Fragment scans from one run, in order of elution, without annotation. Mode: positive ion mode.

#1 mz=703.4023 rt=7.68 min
strong (>30%): 279.1339
medium (5-30%): 125.0717 180.1100 182.0884 233.1257 280.1391 308.1177 337.1316 419.2327 430.3452 431.3435 548.2201 700.2850 701.3402

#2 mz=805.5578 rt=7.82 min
strong (>30%): 413.2668 414.2700
medium (5-30%): 411.2508 415.2788
weak (<5%): 357.2761 391.2444 393.2561 410.2504 412.2542 415.3534 416.2851 437.1924 454.2780 579.3488

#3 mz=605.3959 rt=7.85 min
strong (>30%): 309.2594 355.2649 392.2480 392.7480 401.2536 401.7533 402.2546 410.2569 410.7582 429.2323 447.2404
medium (5-30%): 337.2535 373.2738 374.2744

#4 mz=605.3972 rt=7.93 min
strong (>30%): 309.2577 331.1396 355.2651 356.2640 392.2454 392.7471 401.2510 401.7519 410.2623 410.7629 411.2198 429.2316 447.2454 465.2604

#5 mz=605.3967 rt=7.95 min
strong (>30%): 309.2570 355.2649 392.2489 392.7488 401.2518 401.7552 447.2357
medium (5-30%): 247.1702 373.2753 402.2554 410.7621 429.2346 465.2523 605.4028

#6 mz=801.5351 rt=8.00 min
strong (>30%): 411.2544 413.2701
medium (5-30%): 412.2575 414.2741
weak (<5%): 355.2674 373.2745 374.2795 391.2886 409.1776 409.7545 415.2748 429.2666 431.2783 437.1967

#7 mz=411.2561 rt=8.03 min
strong (>30%): 411.2550
medium (5-30%): 107.0887 119.0871
weak (<5%): 117.0744 135.0820 145.1023 202.1737 250.2543 309.2606 325.2639 392.7452 395.2976 401.2683 409.1775

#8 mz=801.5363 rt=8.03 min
strong (>30%): 411.2551 413.2709
medium (5-30%): 409.1802 412.2586 414.2728 431.2806 437.1995 438.2051
weak (<5%): 119.0870 356.2693 391.2523 391.2917 414.3472 415.2753

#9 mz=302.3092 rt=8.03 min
strong (>30%): 302.3088
medium (5-30%): 96.9995 105.0709 133.1255 149.0731 150.0798 162.0990 169.9883 171.1080 185.1328 187.0798 229.1565 258.2823 284.2938

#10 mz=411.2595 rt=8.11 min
strong (>30%): 119.0896 135.0844 411.2606
medium (5-30%): 53.0081 91.0572 107.0888 117.0722 145.1129 197.1372 211.1625 225.1607 250.2574 337.2657 355.9133

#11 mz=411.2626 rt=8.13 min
strong (>30%): 119.0896 411.2614
medium (5-30%): 91.0574 107.0888 117.0731 135.0821 157.1026 237.0872 239.0501 254.2579 265.1535 355.2720 369.1879 374.2827

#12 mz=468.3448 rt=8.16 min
strong (>30%): 308.2652 309.2736 350.3168
medium (5-30%): 149.1039 155.0136 161.1017 262.2624 263.2668 285.2607 286.7330 287.1472 305.3048 313.2329 351.3117

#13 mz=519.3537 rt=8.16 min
strong (>30%): 141.0704 519.3574
medium (5-30%): 121.1074 135.0827 142.0749 165.0948 381.7364 417.3255 418.3292 445.2210 459.3324 501.3584 517.3836 517.4252

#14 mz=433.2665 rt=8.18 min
strong (>30%): 107.0895 119.0892 135.0852 433.2669
medium (5-30%): 91.0570 120.0939 129.0599 133.0707 169.0574 325.1750 331.2316 333.2458 373.2469 375.2576

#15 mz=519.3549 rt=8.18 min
strong (>30%): 141.0704 519.3565
medium (5-30%): 142.0720 192.0524 417.3209 459.3336 460.3347
weak (<5%): 102.0592 250.1568 266.1786 418.3228 447.2547 487.1940 517.3983

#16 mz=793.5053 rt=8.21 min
strong (>30%): 437.2049 438.2087
medium (5-30%): 379.2910 380.2954 439.2089
weak (<5%): 335.2199 372.2759 375.2603 376.2657 377.2764 401.3513 435.2906 438.2820 646.8680

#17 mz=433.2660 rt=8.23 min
strong (>30%): 119.0886 135.0852 433.2652
medium (5-30%): 107.0893 117.0730 120.0922 125.0248 129.0589 136.0852 145.1078 273.1503 331.2321 333.2488 357.2509

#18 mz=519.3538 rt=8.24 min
strong (>30%): 141.0700 519.3566
medium (5-30%): 142.0719 184.0757 417.3233 487.3822 517.3977
weak (<5%): 123.1234 137.1361 216.0667 421.3601 439.2756 459.3347 460.3300

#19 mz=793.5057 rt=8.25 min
strong (>30%): 437.2035
medium (5-30%): 379.2924 435.2798 438.2083 439.2068
weak (<5%): 361.2512 375.2555 376.2596 377.2752 380.2945 381.2859 436.2852 440.2025 694.3773

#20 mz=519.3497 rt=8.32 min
strong (>30%): 141.0701 517.3953 519.3528
medium (5-30%): 184.0780 284.1518 411.2628 415.2846 417.3210 441.3538 449.2756 460.3289 487.3713 517.1863 517.3581

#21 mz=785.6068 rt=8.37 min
strong (>30%): 357.2860
medium (5-30%): 339.2743 358.2884
weak (<5%): 189.1674 195.1421 215.1832 221.1575 229.1997 243.2149 321.2631 340.2780 359.2914 375.2962 376.2976

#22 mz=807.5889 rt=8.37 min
strong (>30%): 415.2900
medium (5-30%): 357.2841 416.2922 433.2988
weak (<5%): 358.2878 391.2527 411.2549 412.2620 413.2746 417.2972 434.3043 437.1984 608.9269 805.5400

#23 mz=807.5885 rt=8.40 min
strong (>30%): 415.2891
medium (5-30%): 357.2838 413.2720 416.2922 433.2993
weak (<5%): 358.2909 391.2492 412.2715 414.2782 417.2948 434.3026 437.2005 449.2602 608.9271

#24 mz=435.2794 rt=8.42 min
strong (>30%): 435.2794
medium (5-30%): 119.0885 333.2427 357.2444 375.2567 431.2517
weak (<5%): 135.0844 321.1721 334.2499 357.2838 358.2895 395.2331 413.2436 432.2599

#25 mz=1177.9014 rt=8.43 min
strong (>30%): 357.2838 358.2859
medium (5-30%): 339.2717 359.2875 375.2957 376.3004 785.5358 785.6023 786.5382
weak (<5%): 221.1625 373.2830 767.5942 784.5219 786.6035

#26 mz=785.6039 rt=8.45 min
strong (>30%): 357.2841
medium (5-30%): 337.2572 339.2722 355.2681 356.2720 358.2874 359.2901 373.2789
weak (<5%): 221.1551 243.2144 247.1737 321.2628 374.2828 375.2937

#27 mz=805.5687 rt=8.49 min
strong (>30%): 413.2715 415.2872
medium (5-30%): 357.2837 395.2826 414.2732 416.2895 433.2991 435.2761 437.2024
weak (<5%): 358.2824 392.2585 411.2711 411.7755 449.2645

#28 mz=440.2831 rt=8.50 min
strong (>30%): 299.2611 438.2025
medium (5-30%): 98.9874 135.0822 149.1382 161.1351 175.1539 207.1385 255.2039 300.2682 357.2871 411.2160 437.1888 437.2916

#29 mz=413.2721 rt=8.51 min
strong (>30%): 119.0880
medium (5-30%): 107.0879 120.0897 133.0667 135.0831 357.2817 358.2860 397.3151 413.2702
weak (<5%): 135.1195 149.1345 157.1003 161.1358 215.1831

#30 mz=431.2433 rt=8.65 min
strong (>30%): 105.0711 119.0853 133.0623 145.0993 146.1071 157.0981 195.1396 235.1707 295.1485 309.1341 431.2386
medium (5-30%): 159.1180 296.0644 315.0493

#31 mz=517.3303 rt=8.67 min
strong (>30%): 139.0519 184.0741 517.3319
medium (5-30%): 105.0736 113.0639 121.0393 173.1311 266.1018 335.2642 356.3035 359.7084 449.2444 515.3770 515.7043

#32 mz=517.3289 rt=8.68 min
strong (>30%): 139.0521 184.0732 517.3286
medium (5-30%): 109.0983 121.0425 136.0610 182.0880 222.1619 263.1366 413.3200 415.2885 434.3152 449.2588 515.3628

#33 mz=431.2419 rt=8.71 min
strong (>30%): 431.2405
medium (5-30%): 107.0871 119.0859 123.1210 135.0820 135.1179 151.1501 157.1038 195.1375 329.2098 333.2389 357.2715 371.2203 373.2368

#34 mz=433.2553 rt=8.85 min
strong (>30%): 433.2557
medium (5-30%): 119.0882 135.0827 135.1196 145.0992 173.0971 295.1475 329.2058 330.2018 331.2227 333.2375 355.2231 373.2315 431.2380

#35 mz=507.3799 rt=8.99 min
strong (>30%): 114.0925 185.1240 231.1346
medium (5-30%): 116.0689 132.0679 160.0954 184.0731 189.1251 197.0936 213.1222 229.1163 230.1629 355.2252 505.2600

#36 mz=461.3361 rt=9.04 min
strong (>30%): 141.0664 461.3376
medium (5-30%): 105.0730 133.1019 145.0845 145.1033 147.1292 163.0254 165.0892 176.9951 189.1287 195.0050 195.1141 329.1958

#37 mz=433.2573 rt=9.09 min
strong (>30%): 433.2567
medium (5-30%): 105.0712 331.2243 355.2255 373.2341 415.3164 431.2398
weak (<5%): 131.0825 147.1162 255.2152 329.2096 356.2296 374.2390 416.3231

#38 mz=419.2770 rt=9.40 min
strong (>30%): 419.2765
medium (5-30%): 141.0673 193.1234 317.2373 359.2523 360.2658 417.2626
weak (<5%): 105.0747 155.1142 156.0800 162.1006 253.1715 291.1245 310.1470

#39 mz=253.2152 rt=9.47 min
strong (>30%): 181.0759 188.0837 196.1000 203.1072 226.1108
medium (5-30%): 167.0658 182.0835 183.0905 189.0921 190.1024 195.0906 205.1047 207.0888 217.1043

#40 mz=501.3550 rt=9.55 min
strong (>30%): 501.3548
medium (5-30%): 136.0780 147.1122 160.0755 198.9760 247.0757 262.9836 276.9081 301.1427 389.1676 419.2786 483.3397 498.3889 499.3759

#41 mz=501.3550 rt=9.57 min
strong (>30%): 501.3566
medium (5-30%): 120.8636 131.0884 133.0987 161.1308 165.0577 178.0897 247.1749 271.1795 335.7176 357.2190 407.1101 499.3100 499.3708

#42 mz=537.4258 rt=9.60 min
strong (>30%): 114.0917 259.1653
medium (5-30%): 140.0676 160.0966 213.1609 217.1546 259.2045 260.1642 287.2016 303.2636 392.3505 393.3578 485.6735 495.3418

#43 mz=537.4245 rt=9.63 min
strong (>30%): 114.0928 160.0974 259.1650
medium (5-30%): 112.0816 140.0672 166.0930 213.1626 217.1537 257.1504 260.1666 370.1603 495.3484 535.4033 537.4283

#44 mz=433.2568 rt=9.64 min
strong (>30%): 433.2553
medium (5-30%): 105.0693 145.1021 160.0980 161.1355 188.1478 241.1918 271.2092 295.1507 331.2225 361.1938 373.2347 375.2521 415.2478

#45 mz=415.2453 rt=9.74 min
strong (>30%): 119.0857 313.2122 355.2168 357.2499 358.2433 415.2430
medium (5-30%): 91.0530 109.1025 133.1044 135.0778 137.0580 147.1156 159.1160 163.1455

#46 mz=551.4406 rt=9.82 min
strong (>30%): 114.0916 128.1079 273.1809 274.1821
medium (5-30%): 112.0764 132.1011 145.0979 160.0963 227.1716 231.1686 271.1633 303.2714 337.2072 392.3532

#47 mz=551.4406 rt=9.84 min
strong (>30%): 114.0930 128.1099 273.1811
medium (5-30%): 115.0962 129.1118 174.1100 185.1620 227.1763 231.1700 273.1494 274.1827 392.3510 393.3510 548.3520

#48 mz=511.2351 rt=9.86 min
strong (>30%): 511.2359
medium (5-30%): 452.2194
weak (<5%): 163.1450 205.0960 252.1543 259.1695 317.2057 337.2762 339.2928 413.2201 414.2122 438.2067 452.7787 493.2348

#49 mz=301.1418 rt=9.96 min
strong (>30%): 95.0898 116.9707 149.0945 161.1341 168.0816 173.1339 179.1160 189.1332 199.1556 229.1494 257.1390 275.1536 284.2935 301.1408

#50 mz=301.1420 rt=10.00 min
strong (>30%): 135.1152 148.0541 163.0764 205.1225 206.1249 231.1374 301.1408
medium (5-30%): 91.0562 121.1013 131.0488 177.0843 189.0910 203.1087 243.1486

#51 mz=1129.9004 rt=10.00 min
strong (>30%): 359.2949
medium (5-30%): 341.2841 360.2977
weak (<5%): 149.1331 163.1490 169.1222 195.1384 209.1539 223.1678 245.2269 249.1852 323.2746 342.2886 361.3009

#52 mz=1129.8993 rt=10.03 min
strong (>30%): 359.2951 360.2981
medium (5-30%): 177.1635 323.2732 341.2839 342.2880
weak (<5%): 135.1176 149.1329 163.1484 181.1219 195.1376 223.1685 263.2008 361.3003

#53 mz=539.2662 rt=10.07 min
strong (>30%): 539.2654
medium (5-30%): 480.2515
weak (<5%): 128.1067 257.1030 287.1936 316.1720 359.3046 421.2412 441.3087 451.2121 452.2239 466.2368 479.2494 481.2463

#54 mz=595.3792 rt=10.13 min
strong (>30%): 301.1396 319.2228 595.3804
medium (5-30%): 134.9581 162.0912 293.2086 297.2480 317.2096 318.2096 319.2716 320.2295 321.1773 327.2271 345.1714

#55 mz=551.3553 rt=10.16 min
strong (>30%): 551.3559
medium (5-30%): 128.1061 257.1624 258.1628 259.1735 273.1543 331.1697 353.1771 413.2153 453.2602 454.2740 482.2673 509.2553 525.2928

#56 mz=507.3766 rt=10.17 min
strong (>30%): 132.1041 185.1275 231.1339 248.2366 407.3238
medium (5-30%): 142.0858 174.1122 194.9994 207.1414 314.2914 339.2920 348.2846 408.3218 449.3366

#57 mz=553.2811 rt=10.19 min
strong (>30%): 551.3554 553.2808
medium (5-30%): 453.2554 465.2320 466.2394 509.2576 510.2748 525.2815 551.2586
weak (<5%): 410.2324 431.2217 526.2803 536.2701 537.2785

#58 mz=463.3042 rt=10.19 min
strong (>30%): 463.3007
medium (5-30%): 119.0870 123.1190 135.1193 149.0981 165.0930 201.1636 315.2292
weak (<5%): 98.9876 145.0989 151.0772 166.0940 189.0967 294.9933

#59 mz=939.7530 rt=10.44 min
strong (>30%): 357.2319 639.4884 640.4899
medium (5-30%): 339.2207 358.2342 375.2419 641.4918
weak (<5%): 321.2076 340.2245 341.2144 359.2386 376.2450 642.5000 643.4768

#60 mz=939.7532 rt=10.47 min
strong (>30%): 357.2318 639.4874 640.4911
medium (5-30%): 339.2197 358.2339 375.2419 641.4940
weak (<5%): 340.2247 376.2438 637.4736 640.6143 642.4933 643.4847

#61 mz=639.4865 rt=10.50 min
strong (>30%): 323.2550 337.2709 339.2195 357.2321
medium (5-30%): 321.2091 324.2593 327.2299 338.2741 339.2746 340.2250 341.2140 358.2333 375.2404 639.4866

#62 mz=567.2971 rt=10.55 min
strong (>30%): 567.2961
medium (5-30%): 508.2826
weak (<5%): 128.1028 463.2816 479.2454 480.2571 494.2748 495.3060 509.2740 537.2464 537.9841 538.2609 551.2578 565.3803

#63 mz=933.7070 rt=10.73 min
strong (>30%): 635.4573 636.4597
medium (5-30%): 337.2057 355.2159 373.2260 637.4630
weak (<5%): 338.2091 343.2209 356.2191 374.2281 638.4658 639.4532

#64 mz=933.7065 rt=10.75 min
strong (>30%): 635.4565 636.4595
medium (5-30%): 337.2051 355.2159 373.2263 637.4619
weak (<5%): 338.2071 343.2207 356.2186 374.2303 638.4623 639.4454

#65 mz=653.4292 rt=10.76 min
strong (>30%): 353.1770 355.1784 371.1887 373.1886
medium (5-30%): 215.0574 271.0834 321.2397 352.1719 370.1905 372.1925 374.1912 375.1856 651.4238 653.4289

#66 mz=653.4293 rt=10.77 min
strong (>30%): 215.0575 353.1762 355.1781 371.1876 373.1887
medium (5-30%): 271.0842 289.0945 352.1709 370.1905 372.1914 374.1927 375.1845 651.4251 653.4313

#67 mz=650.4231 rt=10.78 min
strong (>30%): 352.1715 353.1769 371.1880 373.1885
medium (5-30%): 215.0578 271.0837 334.1562 350.1550 351.1621 354.1809 355.1781 370.1888 372.1908 650.4271

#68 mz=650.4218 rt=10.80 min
strong (>30%): 353.1764 371.1876
medium (5-30%): 215.0589 271.0855 321.2411 334.1574 350.1539 352.1714 354.1815 355.1765 370.1895 372.1914 373.1875 650.4228

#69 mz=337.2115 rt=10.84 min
strong (>30%): 91.0574 95.0850 96.9949 107.0885 109.1011 110.1070 113.0619 121.1021 123.1178 133.0996 135.1185 137.1298 169.0527 175.1415

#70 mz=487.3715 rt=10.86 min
strong (>30%): 337.2032 355.2134 373.2285
medium (5-30%): 109.0996 141.1293 145.1018 208.0947 299.2685 338.2068 356.2185 357.2274 374.2260 484.3546 485.3579

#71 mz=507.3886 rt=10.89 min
strong (>30%): 98.9751 189.1205 198.1279 337.2041 355.2173 358.2629 373.2252
medium (5-30%): 119.0848 149.1299 177.1218 179.1788 338.2051 356.2175 377.2384

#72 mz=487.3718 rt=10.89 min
strong (>30%): 337.2050 355.2148 356.2165 373.2261
medium (5-30%): 149.1332 175.1459 188.0659 299.2590 321.2346 327.2301 338.2092 339.2048 374.2271 485.3579

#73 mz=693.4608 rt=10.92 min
strong (>30%): 299.2614 371.1867 388.1910
medium (5-30%): 297.1022 321.2391 322.2469 358.2625 370.1840 372.1882 373.1900 374.1940 375.1881 389.1936 395.2047

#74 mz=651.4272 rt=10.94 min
strong (>30%): 353.1776 371.1881 373.1872
medium (5-30%): 215.0591 271.0835 334.1597 350.1536 351.1642 352.1719 354.1811 355.1793 370.1900 372.1889 651.4260

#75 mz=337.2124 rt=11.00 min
strong (>30%): 91.0555 95.0881 105.0697 107.0844 109.1089 113.0620 119.0864 121.1032 133.1021 135.1188 149.1371 161.1328 169.0528 203.1752

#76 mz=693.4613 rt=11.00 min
strong (>30%): 198.1265 321.2385 353.1749 355.2177 370.1808 371.1858 372.1935 373.1888 375.1767 388.1888 395.2108 395.2682 399.2468 693.4554

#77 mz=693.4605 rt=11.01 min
strong (>30%): 321.2401 343.2210 355.1744 355.2186 371.1879 374.1851 395.2047 399.2475
medium (5-30%): 241.0361 370.1813 373.1845 388.1933 393.2030 395.2740

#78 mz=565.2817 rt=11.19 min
strong (>30%): 565.2801
weak (<5%): 128.1034 317.1749 339.2109 377.2550 397.2122 404.3538 447.2485 506.2689 507.2642 536.2425 547.2531 549.3781 563.3566

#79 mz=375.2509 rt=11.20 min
strong (>30%): 375.2489
medium (5-30%): 101.0610 107.0891 145.0703 151.0781 151.9943 155.0893 166.1288 178.9810 211.1548 215.0168 301.0843 317.1785 335.1844

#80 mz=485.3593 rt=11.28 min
strong (>30%): 485.3598
medium (5-30%): 109.1021 138.0911 161.1350 166.0963 191.1339 209.1578 247.1350 262.1719 321.2770 466.3322 482.3658 483.3051 483.3726

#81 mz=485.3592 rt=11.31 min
strong (>30%): 485.3588
medium (5-30%): 128.9600 133.1032 144.0974 194.1299 204.0834 208.0955 245.1547 271.1597 290.1921 290.2903 359.0883 469.3351 483.3466

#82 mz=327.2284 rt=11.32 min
strong (>30%): 327.2283
medium (5-30%): 106.0752 109.1024 111.1188 145.0988 167.1191 169.0286 171.1127 213.1872 256.2578 303.1919 306.8959 317.1755 325.2127

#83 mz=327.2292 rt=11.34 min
strong (>30%): 327.2297
medium (5-30%): 93.0707 123.1167 136.1220 146.1061 157.0359 158.9798 161.0139 187.0366 193.1645 199.0629 203.1162 323.2215 325.2251

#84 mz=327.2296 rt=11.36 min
strong (>30%): 121.1034 327.2270
medium (5-30%): 55.0508 119.0826 123.1160 172.0919 176.0255 194.0636 208.1157 211.2473 225.0291 228.1362 239.1422 285.1678

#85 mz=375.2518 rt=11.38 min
strong (>30%): 375.2506
medium (5-30%): 94.0456 95.0895 109.0990 113.0606 119.0827 123.1233 125.0241 133.0659 145.0990 187.1076 266.1265 278.1145 317.1815

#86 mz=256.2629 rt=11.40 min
strong (>30%): 256.2631
medium (5-30%): 95.0864 116.1081 116.9815 128.0623 129.9983 142.9972 148.0469 159.1229 175.1117 187.0505 203.1476 228.8982 245.9992

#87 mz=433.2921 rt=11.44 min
strong (>30%): 433.2869
medium (5-30%): 95.0894 112.9979 151.0825 153.9972 158.9926 169.0225 180.0677 201.1271 254.1370 257.1850 317.1854 335.2044 373.2761

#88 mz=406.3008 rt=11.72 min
strong (>30%): 117.0718 126.0067 169.0269 173.0323 173.1340 184.9762 195.0293 196.0403 217.0318 317.2028 373.1724 390.1884 403.2708 406.2976

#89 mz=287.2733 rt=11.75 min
strong (>30%): 105.0711 119.0854 121.1026 131.0842 135.0797 135.1173 137.0994 147.1149 149.1298 162.1360 165.1270 189.1278 213.1658 269.2310

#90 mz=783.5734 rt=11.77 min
strong (>30%): 401.2668 402.2700
medium (5-30%): 403.2740 405.2982
weak (<5%): 125.0211 299.2321 406.3006

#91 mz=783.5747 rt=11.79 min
strong (>30%): 401.2668 402.2697
medium (5-30%): 403.2722 405.2972
weak (<5%): 125.0219 404.2786 406.2996

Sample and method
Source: Homo sapiens
Acquired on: maXis
Study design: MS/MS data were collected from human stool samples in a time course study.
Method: maXis instrument, MS/MS
Material: stool
Data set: Human Stool Study from Human Stool
